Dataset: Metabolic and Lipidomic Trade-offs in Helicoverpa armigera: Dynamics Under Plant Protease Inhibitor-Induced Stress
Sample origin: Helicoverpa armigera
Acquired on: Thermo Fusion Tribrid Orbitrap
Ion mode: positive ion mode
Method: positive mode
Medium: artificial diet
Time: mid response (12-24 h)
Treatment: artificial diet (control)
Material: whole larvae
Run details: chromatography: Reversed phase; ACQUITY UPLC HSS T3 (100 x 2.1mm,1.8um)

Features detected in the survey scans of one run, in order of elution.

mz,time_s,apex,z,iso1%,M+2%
621.307,334,2.5e5,1,39,-
336.324,334,2.2e5,1,23,-
716.469,334,1.2e5,1,45,-
551.208,334,1.1e5,-,-,-
721.425,334,5.6e4,1,48,-
473.192,334,4.2e4,-,-,-
554.256,334,4.0e4,-,-,-
683.539,335,8.9e5,1,44,9
745.510,335,2.5e5,1,40,11
369.238,335,2.0e5,1,22,-
832.566,335,9.3e4,-,-,-
593.474,335,8.5e4,1,39,-
615.484,335,7.5e4,1,25,-
686.570,335,7.4e4,1,45,-
1150.287,335,4.6e4,-,-,-
676.437,335,4.4e4,-,-,-
399.257,335,4.4e4,-,-,-
270.277,335,3.6e4,-,-,-
637.125,335,3.3e4,-,-,-
331.282,337,4.7e5,1,21,-
415.234,337,2.5e5,1,20,-
284.868,337,6.5e4,-,-,-
874.781,337,5.5e4,1,65,-
348.309,337,5.3e4,-,-,-
1150.622,337,3.5e4,-,-,-
709.555,339,2.8e5,1,46,11
483.221,339,2.3e5,1,23,-
505.203,339,7.6e4,1,24,-
552.212,339,3.4e4,-,-,-
771.525,339,3.4e4,-,-,-
313.272,341,8.1e5,1,21,-
394.329,341,4.3e5,1,26,-
263.235,341,2.9e5,1,18,-
457.470,341,2.6e5,1,30,-
281.246,341,1.3e5,1,16,-
299.256,341,1.1e5,-,-,-
596.376,341,7.6e4,1,38,-
416.311,341,7.2e4,-,-,-
341.303,341,6.3e4,-,-,-
262.886,341,5.7e4,-,-,-
468.365,341,4.6e4,-,-,-
245.225,341,4.3e4,-,-,-
437.216,341,4.2e4,-,-,-
817.574,341,3.9e4,-,-,-
354.298,341,3.6e4,-,-,-
601.331,341,3.4e4,-,-,-
295.261,343,3.5e5,1,21,-
554.438,343,2.1e5,1,35,-
386.324,343,1.5e5,1,26,-
357.297,343,6.9e4,1,25,-
335.253,343,5.9e4,-,-,-
419.328,343,5.1e4,-,-,-
330.298,343,4.7e4,-,-,-
397.290,343,3.4e4,-,-,-
560.427,344,5.0e5,1,35,7
553.326,344,1.3e5,1,47,-
425.339,344,9.2e4,1,33,-
559.407,344,9.0e4,-,-,-
559.333,344,9.0e4,-,-,-
373.307,344,6.2e4,-,-,-
834.582,344,4.7e4,1,56,-
485.357,344,4.4e4,-,-,-
546.412,344,4.1e4,-,-,-
501.496,344,3.7e4,-,-,-
812.539,346,1.6e5,1,50,-
225.147,346,9.7e4,-,-,-
353.339,346,8.6e4,-,-,-
445.365,346,6.7e4,1,25,-
413.444,346,4.0e4,-,-,-
689.489,346,3.8e4,-,-,-
833.569,348,4.6e4,-,-,-
723.548,350,1.1e5,1,45,-
591.141,350,5.6e4,-,-,-
523.154,350,5.3e4,-,-,-
347.313,350,5.3e4,-,-,-
876.797,350,5.0e4,-,-,-
560.411,350,4.0e4,-,-,-
560.337,350,3.8e4,-,-,-
716.548,352,1.1e5,-,-,-
745.530,352,8.2e4,1,45,-
403.290,352,7.7e4,-,-,-
607.453,352,5.9e4,-,-,-
438.293,352,5.7e4,-,-,-
804.600,352,4.9e4,-,-,-
1189.968,352,4.3e4,3,112,-
728.469,352,4.3e4,-,-,-
691.525,352,4.1e4,-,-,-
381.308,352,3.9e4,-,-,-
852.532,352,3.7e4,-,-,-
679.522,352,3.6e4,-,-,-
770.492,352,3.6e4,-,-,-
421.251,353,3.7e5,1,24,-
308.293,353,1.3e5,1,30,-
630.438,353,1.2e5,-,-,-
631.452,353,9.8e4,1,50,-
633.467,353,9.5e4,1,46,-
476.407,353,8.0e4,-,-,-
542.318,353,5.2e4,-,-,-
530.402,353,4.8e4,-,-,-
441.250,353,4.7e4,-,-,-
